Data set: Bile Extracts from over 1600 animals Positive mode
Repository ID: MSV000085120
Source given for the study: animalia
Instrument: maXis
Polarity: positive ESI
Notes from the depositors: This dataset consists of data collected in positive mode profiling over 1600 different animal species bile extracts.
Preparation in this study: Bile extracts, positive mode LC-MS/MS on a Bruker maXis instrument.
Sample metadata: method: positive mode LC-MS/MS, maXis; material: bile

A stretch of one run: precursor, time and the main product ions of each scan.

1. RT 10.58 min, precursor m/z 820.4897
634.4871 72; 633.4861 74; 625.5138 46; 422.2367 228; 421.2303 999; 322.1438 45; 321.1396 164; 221.0591 67; 184.0744 329; 146.9814 313

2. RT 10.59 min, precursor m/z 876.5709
810.5936 230; 809.5908 444; 808.5823 750; 750.5129 193; 749.5108 471; 626.5231 195; 625.5177 523; 622.4902 184; 621.4828 195; 146.9815 999

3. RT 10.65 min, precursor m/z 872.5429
808.5823 442; 805.5595 323; 804.5607 856; 749.5121 193; 746.4889 201; 745.4764 441; 625.5213 234; 622.4890 307; 621.4869 651; 146.9830 999

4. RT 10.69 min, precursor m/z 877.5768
810.6030 254; 809.5832 528; 808.5887 855; 750.5055 257; 749.5118 616; 626.5228 253; 625.5252 440; 625.4940 352; 603.5361 254; 146.9807 999

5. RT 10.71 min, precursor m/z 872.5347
808.5867 515; 805.5464 501; 804.5429 999; 749.5070 287; 746.4708 298; 745.4741 552; 625.5125 258; 622.4901 255; 621.4824 693; 146.9807 854

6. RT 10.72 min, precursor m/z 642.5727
642.5756 999; 313.2978 43; 312.2994 45; 312.2707 35; 283.2563 73; 283.2293 39; 282.2795 43; 264.2659 161; 262.2435 110; 262.2015 36

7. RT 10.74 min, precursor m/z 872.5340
808.5817 341; 805.5556 452; 804.5511 999; 746.4746 230; 745.4744 708; 625.5121 248; 622.4844 212; 621.4838 733; 599.4989 223; 146.9812 735

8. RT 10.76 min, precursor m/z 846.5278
782.5662 216; 780.5568 127; 779.5397 390; 778.5378 924; 720.4741 302; 719.4663 483; 596.4698 281; 595.4691 561; 573.4881 174; 146.9817 999

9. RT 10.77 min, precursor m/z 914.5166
782.5663 241; 780.5615 217; 779.5578 423; 778.5356 999; 723.4991 161; 720.4584 306; 719.4468 556; 596.4878 204; 595.4724 472; 146.9812 702

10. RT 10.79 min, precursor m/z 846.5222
782.5664 264; 779.5434 390; 778.5339 808; 723.4896 172; 720.4563 173; 719.4555 641; 599.4987 177; 596.4644 282; 595.4667 788; 146.9801 999

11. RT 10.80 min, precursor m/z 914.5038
782.5596 243; 779.5206 451; 778.5339 999; 723.5013 160; 720.4453 159; 719.4557 440; 596.4846 265; 595.4685 435; 573.4863 170; 146.9802 940

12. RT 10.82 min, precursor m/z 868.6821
868.6843 522; 805.5289 135; 804.5446 999; 746.4609 103; 745.4689 472; 622.4763 153; 621.4869 634; 599.4871 158; 184.0687 126; 146.9811 584
